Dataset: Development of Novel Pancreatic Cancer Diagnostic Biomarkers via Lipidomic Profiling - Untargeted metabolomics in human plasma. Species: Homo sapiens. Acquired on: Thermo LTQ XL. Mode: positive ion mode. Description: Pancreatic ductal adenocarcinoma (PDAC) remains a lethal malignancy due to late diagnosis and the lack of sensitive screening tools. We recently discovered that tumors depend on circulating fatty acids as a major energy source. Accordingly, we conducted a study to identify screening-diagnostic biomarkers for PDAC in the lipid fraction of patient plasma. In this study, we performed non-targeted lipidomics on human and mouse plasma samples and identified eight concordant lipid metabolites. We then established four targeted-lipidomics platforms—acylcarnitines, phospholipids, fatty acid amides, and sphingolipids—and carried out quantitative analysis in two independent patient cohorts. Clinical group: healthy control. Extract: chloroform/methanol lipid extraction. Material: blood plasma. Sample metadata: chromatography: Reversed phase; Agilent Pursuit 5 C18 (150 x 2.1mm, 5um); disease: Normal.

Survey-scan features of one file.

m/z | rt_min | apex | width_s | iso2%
414.213 | 1.27 | 1.3e6 | 12 | -
132.101 | 1.29 | 8.4e6 | 18 | -
166.085 | 1.29 | 2.7e6 | 17 | -
245.135 | 1.33 | 1.7e6 | 3 | -
205.074 | 1.40 | 1.8e6 | 86 | -
145.016 | 1.42 | 1.6e6 | 89 | -
229.140 | 1.45 | 4.9e6 | 5 | -
207.158 | 1.46 | 4.0e6 | 5 | -
224.184 | 1.46 | 1.6e6 | 4 | -
359.202 | 1.49 | 2.0e6 | 5 | -
391.228 | 1.49 | 1.7e6 | 5 | -
61.064 | 1.60 | 1.1e7 | 135 | -
373.218 | 1.61 | 9.0e5 | 3 | -
83.046 | 1.61 | 7.8e5 | 10 | -
405.243 | 1.62 | 1.2e6 | 4 | -
79.075 | 1.63 | 4.5e6 | 116 | -
398.239 | 1.68 | 8.2e6 | 27 | -
394.287 | 1.68 | 4.6e6 | 13 | -
376.257 | 1.70 | 3.0e7 | 9 | 3
393.284 | 1.72 | 2.2e7 | 16 | -
62.067 | 1.75 | 5.5e5 | 3 | -
122.125 | 1.76 | 3.3e6 | 136 | -
419.259 | 1.80 | 7.4e5 | 4 | -
62.067 | 1.87 | 5.4e5 | 49 | -
135.101 | 1.88 | 1.2e6 | 144 | -
217.142 | 1.88 | 5.3e5 | 5 | -
83.046 | 1.90 | 6.9e5 | 64 | -
189.096 | 1.90 | 4.2e5 | 2 | -
121.121 | 1.91 | 4.2e7 | 38 | -
103.111 | 1.91 | 2.0e7 | 129 | -
195.035 | 2.00 | 3.7e5 | 6 | -
189.096 | 2.02 | 4.5e5 | 5 | -
432.236 | 2.04 | 2.2e6 | 8 | -
415.209 | 2.07 | 9.4e5 | 9 | -
121.121 | 2.08 | 4.3e7 | 17 | -
437.191 | 2.08 | 8.2e5 | 8 | -
316.247 | 2.12 | 5.8e5 | 8 | -
392.252 | 2.15 | 8.6e5 | 7 | -
409.279 | 2.15 | 5.1e5 | 5 | -
189.096 | 2.15 | 4.1e5 | 14 | -
199.168 | 2.21 | 5.4e5 | 25 | -
313.236 | 2.24 | 4.8e5 | 16 | -
121.121 | 2.32 | 3.8e7 | 7 | -
249.181 | 2.32 | 4.6e5 | 8 | -
195.035 | 2.32 | 4.1e5 | 23 | -
191.178 | 2.36 | 3.7e5 | 4 | -
244.226 | 2.36 | 4.8e5 | 7 | -
342.262 | 2.45 | 5.9e5 | 7 | -
241.176 | 2.50 | 7.9e5 | 6 | -
219.194 | 2.51 | 9.8e5 | 6 | -
236.221 | 2.51 | 4.9e5 | 5 | -
245.173 | 2.53 | 5.1e5 | 3 | -
157.083 | 2.59 | 6.1e5 | 57 | -
299.161 | 2.59 | 3.3e5 | 3 | -
274.273 | 2.70 | 6.4e5 | 7 | -
313.142 | 2.84 | 1.1e6 | 5 | -
259.189 | 2.86 | 1.9e7 | 7 | -
281.171 | 2.86 | 7.6e6 | 7 | -
288.288 | 2.86 | 2.2e6 | 12 | -
276.215 | 2.86 | 1.7e6 | 7 | -
185.116 | 2.86 | 1.5e6 | 7 | -
205.084 | 2.92 | 2.2e6 | 8 | -
149.022 | 2.92 | 1.0e6 | 6 | -
279.158 | 2.92 | 7.5e6 | 7 | -
301.140 | 2.92 | 3.4e6 | 7 | -
205.074 | 2.92 | 8.9e5 | 17 | -
145.016 | 2.95 | 7.3e5 | 17 | -
200.200 | 3.04 | 6.1e5 | 3 | -
393.309 | 3.05 | 2.8e7 | 6 | 3
415.291 | 3.05 | 2.2e6 | 6 | -
288.288 | 3.16 | 1.4e6 | 7 | -
290.283 | 3.21 | 3.6e6 | 10 | -
273.205 | 3.21 | 7.6e5 | 3 | -
309.202 | 3.25 | 9.0e6 | 5 | -
199.168 | 3.26 | 1.6e7 | 5 | -
287.220 | 3.26 | 1.2e7 | 5 | -
304.247 | 3.26 | 8.5e6 | 5 | -
111.116 | 3.26 | 3.4e6 | 5 | -
247.225 | 3.31 | 2.0e6 | 4 | -
264.252 | 3.31 | 9.4e5 | 4 | -
313.233 | 3.31 | 7.2e5 | 2 | -
269.207 | 3.32 | 1.3e6 | 4 | -
370.293 | 3.33 | 6.8e5 | 8 | -
329.257 | 3.36 | 7.6e5 | 5 | -
157.083 | 3.36 | 4.7e5 | 19 | -
83.046 | 3.40 | 4.2e5 | 16 | -
490.287 | 3.44 | 5.9e5 | 5 | -
468.306 | 3.45 | 2.1e6 | 5 | -
542.321 | 3.48 | 1.2e6 | 5 | -
285.241 | 3.50 | 5.4e5 | 6 | -
309.202 | 3.52 | 6.9e5 | 4 | -
316.319 | 3.52 | 4.9e5 | 11 | -
304.247 | 3.52 | 4.7e5 | 2 | -
260.192 | 3.60 | 6.3e5 | 38 | -
494.321 | 3.61 | 4.0e6 | 4 | -
516.303 | 3.61 | 9.9e5 | 4 | -
299.256 | 3.61 | 9.6e5 | 8 | -
195.035 | 3.61 | 5.5e5 | 37 | -
321.238 | 3.61 | 4.5e5 | 2 | -
380.254 | 3.61 | 4.5e5 | 2 | -
185.116 | 3.61 | 4.2e5 | 17 | -
62.067 | 3.61 | 4.1e5 | 17 | -
228.231 | 3.66 | 1.4e6 | 4 | -
568.337 | 3.71 | 1.5e6 | 4 | -
482.322 | 3.73 | 5.7e5 | 3 | -
275.256 | 3.73 | 4.8e5 | 4 | -
544.337 | 3.73 | 2.4e6 | 5 | -
200.200 | 3.76 | 1.6e6 | 5 | -
336.324 | 3.76 | 3.7e5 | 2 | -
520.337 | 3.77 | 1.1e7 | 6 | -
542.319 | 3.79 | 1.1e6 | 6 | -
478.291 | 3.79 | 7.1e5 | 3 | -
301.236 | 3.79 | 5.5e5 | 3 | -
185.116 | 3.85 | 3.0e5 | 2 | -
315.251 | 3.89 | 6.0e5 | 3 | -
316.319 | 3.89 | 8.3e5 | 10 | -
292.283 | 3.89 | 4.8e5 | 2 | -
275.256 | 3.90 | 7.0e5 | 4 | -
518.319 | 3.91 | 1.6e6 | 13 | -
546.352 | 3.91 | 6.7e5 | 4 | -
496.337 | 3.98 | 3.7e7 | 5 | 4
519.322 | 3.98 | 4.3e5 | 11 | -
242.246 | 4.05 | 9.0e5 | 4 | -
522.353 | 4.06 | 1.0e7 | 5 | 4
306.298 | 4.06 | 4.0e5 | 2 | -
289.272 | 4.06 | 8.0e5 | 4 | -
544.335 | 4.09 | 1.2e6 | 6 | -
372.309 | 4.10 | 1.2e6 | 3 | -
214.252 | 4.14 | 9.7e5 | 7 | -
480.342 | 4.15 | 3.2e6 | 3 | -
365.301 | 4.15 | 1.5e6 | 10 | -
281.171 | 4.15 | 7.2e5 | 8 | -
256.262 | 4.16 | 1.2e7 | 4 | -
278.244 | 4.16 | 1.9e6 | 4 | -
325.308 | 4.19 | 2.9e6 | 10 | -
510.353 | 4.20 | 2.2e6 | 5 | -
343.319 | 4.20 | 1.8e6 | 15 | -
482.358 | 4.24 | 3.9e6 | 4 | -
269.225 | 4.25 | 3.7e6 | 4 | -
353.265 | 4.25 | 3.0e6 | 10 | -
304.260 | 4.25 | 2.4e6 | 2 | -
282.278 | 4.26 | 1.1e7 | 4 | -
325.304 | 4.27 | 2.2e6 | 3 | -
228.231 | 4.28 | 2.6e7 | 4 | -
325.270 | 4.28 | 1.6e6 | 2 | -
303.288 | 4.29 | 5.8e6 | 4 | -
346.273 | 4.29 | 5.2e6 | 4 | -
351.228 | 4.29 | 1.5e6 | 3 | -
320.314 | 4.29 | 1.2e6 | 2 | -
348.309 | 4.32 | 1.3e6 | 15 | -
331.283 | 4.33 | 1.4e6 | 15 | -
230.247 | 4.34 | 2.5e6 | 8 | -
242.246 | 4.34 | 1.1e6 | 2 | -
283.273 | 4.34 | 4.0e6 | 3 | -
374.325 | 4.36 | 8.3e5 | 2 | -
546.350 | 4.38 | 9.4e6 | 3 | -
524.368 | 4.39 | 1.6e7 | 6 | 5
199.168 | 4.42 | 4.3e5 | 3 | -
316.319 | 4.48 | 1.2e6 | 7 | -
318.314 | 4.48 | 1.1e6 | 7 | -
398.324 | 4.48 | 7.5e5 | 8 | -
300.288 | 4.49 | 7.5e5 | 3 | -
242.247 | 4.51 | 6.4e6 | 4 | -
228.195 | 4.51 | 7.2e5 | 2 | -
270.278 | 4.52 | 1.2e7 | 4 | -
334.309 | 4.55 | 1.2e6 | 3 | -
281.171 | 4.55 | 4.2e5 | 3 | -
284.293 | 4.62 | 1.9e7 | 3 | -
306.275 | 4.62 | 1.7e7 | 3 | -
413.264 | 4.63 | 1.0e7 | 4 | -
391.282 | 4.64 | 3.2e7 | 5 | -
149.022 | 4.66 | 2.7e6 | 4 | -
332.291 | 4.68 | 1.3e7 | 4 | -
473.316 | 4.68 | 1.9e6 | 3 | -
310.309 | 4.69 | 3.8e7 | 3 | -
371.314 | 4.69 | 4.9e6 | 4 | -
381.296 | 4.70 | 4.3e6 | 8 | -
376.340 | 4.70 | 3.7e6 | 5 | -
359.314 | 4.70 | 2.3e6 | 3 | -
312.325 | 4.71 | 3.5e6 | 3 | -
256.262 | 4.74 | 3.8e7 | 4 | -
122.125 | 4.74 | 1.1e6 | 24 | -
284.293 | 4.75 | 5.5e5 | 3 | -
336.324 | 4.80 | 2.5e6 | 4 | -
311.304 | 4.81 | 2.6e6 | 4 | -
199.168 | 4.81 | 3.7e5 | 8 | -
219.173 | 4.85 | 2.9e5 | 2 | -
325.309 | 4.90 | 7.5e5 | 5 | -
324.324 | 4.91 | 1.2e6 | 5 | -
371.313 | 4.93 | 4.1e5 | 2 | -
326.340 | 4.95 | 4.1e5 | 2 | -
419.313 | 4.98 | 5.7e5 | 10 | -
270.278 | 4.99 | 1.3e7 | 5 | -
298.309 | 5.00 | 2.0e7 | 4 | -
320.291 | 5.01 | 1.6e6 | 4 | -
281.171 | 5.02 | 5.6e5 | 13 | -
312.324 | 5.03 | 1.9e6 | 5 | -
282.277 | 5.03 | 1.1e6 | 3 | -
260.192 | 5.03 | 4.5e5 | 20 | -
230.246 | 5.03 | 4.1e5 | 11 | -
135.101 | 5.07 | 6.0e5 | 21 | -
697.654 | 5.11 | 1.0e6 | 3 | -
360.322 | 5.11 | 1.3e7 | 6 | -
457.339 | 5.12 | 2.5e6 | 6 | -
338.340 | 5.14 | 4.0e7 | 6 | 3
675.673 | 5.14 | 2.2e6 | 5 | -
435.358 | 5.15 | 2.0e7 | 5 | -
323.233 | 5.15 | 1.7e6 | 5 | -
98.984 | 5.15 | 9.9e5 | 4 | -
424.340 | 5.17 | 9.3e5 | 19 | -
340.355 | 5.21 | 4.1e6 | 4 | -
362.337 | 5.22 | 1.4e6 | 3 | -
379.316 | 5.23 | 5.4e5 | 2 | -
284.293 | 5.24 | 4.3e7 | 6 | 2
368.387 | 5.28 | 5.3e5 | 4 | -
298.309 | 5.32 | 2.9e6 | 4 | -
673.524 | 5.32 | 3.5e5 | 4 | -
354.371 | 5.32 | 4.5e5 | 2 | -
199.168 | 5.37 | 2.4e5 | 7 | -
372.291 | 5.48 | 5.9e5 | 9 | -
244.262 | 5.48 | 3.2e5 | 14 | -
352.355 | 5.48 | 2.9e5 | 2 | -
298.309 | 5.51 | 1.6e6 | 3 | -
308.293 | 5.51 | 1.2e6 | 4 | -
466.532 | 5.52 | 9.7e5 | 21 | -
135.101 | 5.55 | 6.1e5 | 35 | -
260.192 | 5.55 | 4.7e5 | 32 | -
195.035 | 5.55 | 4.6e5 | 33 | -
429.370 | 5.56 | 1.6e6 | 4 | -
312.325 | 5.56 | 9.7e5 | 4 | -
209.051 | 5.56 | 6.1e5 | 26 | -
281.171 | 5.56 | 5.2e5 | 28 | -
396.418 | 5.60 | 1.5e6 | 6 | -
340.355 | 5.61 | 2.3e6 | 4 | -
157.082 | 5.62 | 2.6e5 | 12 | -
326.340 | 5.63 | 5.0e5 | 3 | -
366.371 | 5.64 | 1.6e6 | 4 | -
675.540 | 5.69 | 2.1e6 | 6 | 8
322.309 | 5.76 | 2.3e5 | 3 | -
199.168 | 5.76 | 1.8e5 | 24 | -
701.556 | 5.81 | 1.5e6 | 7 | 10
312.324 | 5.81 | 3.8e5 | 6 | -
396.418 | 5.82 | 3.7e5 | 5 | -
149.116 | 5.87 | 1.8e5 | 23 | -
442.351 | 5.89 | 6.5e5 | 5 | -
391.282 | 5.89 | 1.8e5 | 3 | -
276.216 | 5.89 | 1.5e5 | 4 | -
185.110 | 5.90 | 1.6e5 | 13 | -
83.046 | 5.90 | 1.4e5 | 8 | -
730.534 | 5.95 | 3.3e5 | 6 | -
689.555 | 5.96 | 6.7e5 | 5 | -
756.550 | 6.02 | 2.3e5 | 4 | -
780.549 | 6.11 | 7.0e5 | 7 | -
62.067 | 6.13 | 9.5e4 | 6 | -
424.449 | 6.16 | 3.9e5 | 4 | -
281.171 | 6.16 | 1.0e5 | 4 | -
185.103 | 6.17 | 9.9e4 | 4 | -
782.566 | 6.19 | 2.4e5 | 5 | -
756.550 | 6.20 | 1.6e5 | 6 | -
663.450 | 6.23 | 4.2e5 | 5 | -
400.340 | 6.23 | 1.2e5 | 6 | -
703.571 | 6.26 | 2.5e6 | 5 | 10
115.221 | 6.27 | 6.0e4 | 5 | -
806.565 | 6.34 | 6.2e5 | 6 | 14
732.549 | 6.39 | 1.5e5 | 5 | -
729.587 | 6.40 | 1.2e5 | 4 | -
431.386 | 6.41 | 1.4e5 | 5 | -
782.566 | 6.45 | 8.6e5 | 6 | 12
115.236 | 6.45 | 1.0e5 | 4 | -
808.581 | 6.49 | 8.1e4 | 7 | -
758.566 | 6.55 | 1.2e6 | 9 | 11
199.168 | 6.63 | 8.4e4 | 5 | -
242.283 | 6.69 | 4.0e5 | 10 | -
209.051 | 6.69 | 1.9e5 | 12 | -
195.035 | 6.69 | 1.5e5 | 11 | -
185.092 | 6.69 | 1.1e5 | 10 | -
379.352 | 6.70 | 1.2e6 | 8 | -
808.581 | 6.73 | 2.7e5 | 9 | -
792.586 | 6.84 | 3.1e5 | 4 | -
784.581 | 6.85 | 1.6e6 | 5 | -
452.480 | 6.86 | 4.7e5 | 9 | -
810.597 | 6.86 | 3.9e5 | 6 | -
818.600 | 6.86 | 2.0e5 | 3 | -
369.349 | 6.87 | 3.6e6 | 5 | -
742.570 | 6.89 | 8.1e5 | 5 | -
115.226 | 6.91 | 3.0e5 | 7 | -
61.064 | 6.92 | 3.1e6 | 10 | -
768.587 | 6.92 | 1.7e6 | 4 | -
772.581 | 6.92 | 5.6e5 | 4 | -
258.278 | 6.93 | 1.1e6 | 11 | -
426.355 | 6.93 | 6.5e5 | 4 | -
794.601 | 6.94 | 4.1e5 | 3 | -
209.050 | 6.96 | 2.1e5 | 4 | -
185.092 | 6.97 | 1.2e5 | 5 | -
731.602 | 6.99 | 3.3e5 | 7 | -
734.566 | 6.99 | 1.4e5 | 5 | -
834.596 | 7.01 | 2.1e5 | 7 | -
760.580 | 7.08 | 9.9e5 | 8 | 11
810.596 | 7.19 | 5.1e5 | 7 | 15
786.596 | 7.31 | 8.7e5 | 12 | -
787.600 | 7.34 | 4.5e5 | 12 | -
83.046 | 7.46 | 2.4e5 | 26 | -
258.278 | 7.47 | 1.4e6 | 11 | -
185.092 | 7.47 | 3.0e5 | 24 | -
143.045 | 7.47 | 2.1e5 | 19 | -
744.586 | 7.47 | 1.2e5 | 2 | -
281.171 | 7.48 | 4.2e5 | 7 | -
157.083 | 7.48 | 1.7e5 | 8 | -
199.168 | 7.55 | 1.1e5 | 4 | -
812.613 | 7.57 | 4.5e5 | 11 | -
480.511 | 7.70 | 1.2e6 | 5 | -
746.601 | 7.70 | 1.6e5 | 5 | -
281.170 | 7.72 | 4.1e5 | 13 | -
391.282 | 7.72 | 1.4e5 | 7 | -
199.168 | 7.76 | 1.5e5 | 13 | -
149.116 | 7.76 | 1.3e5 | 9 | -
143.045 | 7.76 | 1.2e5 | 5 | -
796.617 | 7.78 | 1.7e5 | 5 | -
276.215 | 7.81 | 1.4e5 | 9 | -
759.633 | 7.87 | 5.4e5 | 7 | -
421.399 | 7.91 | 1.3e5 | 6 | -
100.998 | 7.92 | 1.4e5 | 3 | -
185.092 | 7.93 | 4.4e5 | 6 | -
143.045 | 7.93 | 3.2e5 | 6 | -
115.014 | 7.94 | 1.6e5 | 5 | -
788.612 | 7.98 | 3.8e5 | 9 | -
785.650 | 8.04 | 2.5e5 | 12 | -
811.665 | 8.16 | 3.6e5 | 12 | -
814.628 | 8.24 | 1.7e5 | 6 | -
83.046 | 8.25 | 1.4e5 | 22 | -
313.272 | 8.28 | 1.4e5 | 7 | -
258.278 | 8.32 | 7.5e5 | 43 | -
612.553 | 8.32 | 1.6e5 | 4 | -
398.360 | 8.33 | 1.5e5 | 7 | -
279.158 | 8.34 | 1.4e5 | 9 | -
276.215 | 8.35 | 1.9e5 | 27 | -
199.168 | 8.35 | 1.4e5 | 27 | -
185.097 | 8.37 | 2.8e5 | 9 | -
157.083 | 8.37 | 2.0e5 | 29 | -
773.649 | 8.44 | 3.6e5 | 10 | -
185.109 | 8.46 | 1.5e5 | 3 | -
259.189 | 8.52 | 2.1e6 | 47 | -
149.116 | 8.52 | 1.5e5 | 27 | -
391.282 | 8.53 | 2.4e5 | 41 | -
647.455 | 8.55 | 4.3e5 | 8 | -
260.192 | 8.58 | 3.2e5 | 46 | -
648.459 | 8.58 | 2.0e5 | 5 | -
799.665 | 8.59 | 5.0e5 | 9 | -
185.092 | 8.63 | 5.0e5 | 16 | -
115.014 | 8.63 | 1.9e5 | 6 | -
143.045 | 8.65 | 3.5e5 | 18 | -
508.542 | 8.68 | 1.3e6 | 11 | -
272.293 | 8.76 | 3.7e5 | 24 | -
157.082 | 8.76 | 3.1e5 | 18 | -
872.767 | 8.76 | 2.1e5 | 9 | -
281.171 | 8.78 | 7.9e5 | 18 | -
466.495 | 8.78 | 2.8e5 | 7 | -
276.215 | 8.83 | 1.5e5 | 7 | -
104.114 | 8.85 | 1.8e5 | 50 | -
149.116 | 8.86 | 1.4e5 | 9 | -
199.168 | 8.86 | 1.3e5 | 9 | -
787.664 | 8.98 | 4.5e5 | 12 | -
813.681 | 8.98 | 4.2e5 | 27 | -
185.092 | 9.05 | 6.0e5 | 19 | -
143.045 | 9.05 | 4.1e5 | 20 | -
115.014 | 9.05 | 2.0e5 | 18 | -
157.065 | 9.05 | 1.8e5 | 7 | -
100.998 | 9.05 | 1.6e5 | 12 | -
157.061 | 9.13 | 1.4e5 | 4 | -
814.684 | 9.25 | 1.9e5 | 24 | -
463.445 | 9.31 | 4.4e5 | 11 | -
171.098 | 9.31 | 1.5e5 | 26 | -
185.099 | 9.36 | 2.8e5 | 8 | -
83.046 | 9.37 | 2.7e5 | 35 | -
276.215 | 9.42 | 2.1e5 | 19 | -
272.293 | 9.42 | 1.5e5 | 10 | -
195.035 | 9.46 | 3.3e5 | 258 | -
135.101 | 9.48 | 4.0e5 | 310 | -
325.308 | 9.49 | 1.4e5 | 3 | -
391.282 | 9.50 | 2.6e5 | 21 | -
259.189 | 9.52 | 2.3e6 | 75 | -
688.599 | 9.52 | 1.9e5 | 11 | -
149.116 | 9.52 | 1.7e5 | 22 | -
279.158 | 9.52 | 1.4e5 | 12 | -
369.349 | 9.53 | 2.3e5 | 14 | -
260.192 | 9.57 | 3.2e5 | 65 | -
801.680 | 9.63 | 4.8e5 | 11 | -
115.014 | 9.67 | 2.8e5 | 11 | -
157.065 | 9.67 | 2.3e5 | 3 | -
100.998 | 9.68 | 2.2e5 | 9 | -
157.060 | 9.72 | 2.0e5 | 3 | -
276.215 | 9.82 | 2.0e5 | 5 | -
536.573 | 9.96 | 6.5e5 | 13 | -
391.282 | 9.96 | 2.4e5 | 18 | -
171.098 | 9.97 | 2.2e5 | 22 | -
270.314 | 10.06 | 2.6e6 | 23 | -
209.051 | 10.06 | 6.8e5 | 494 | -
258.278 | 10.15 | 6.0e5 | 36 | -
171.098 | 10.21 | 2.5e5 | 14 | -
286.309 | 10.21 | 4.8e6 | 16 | -
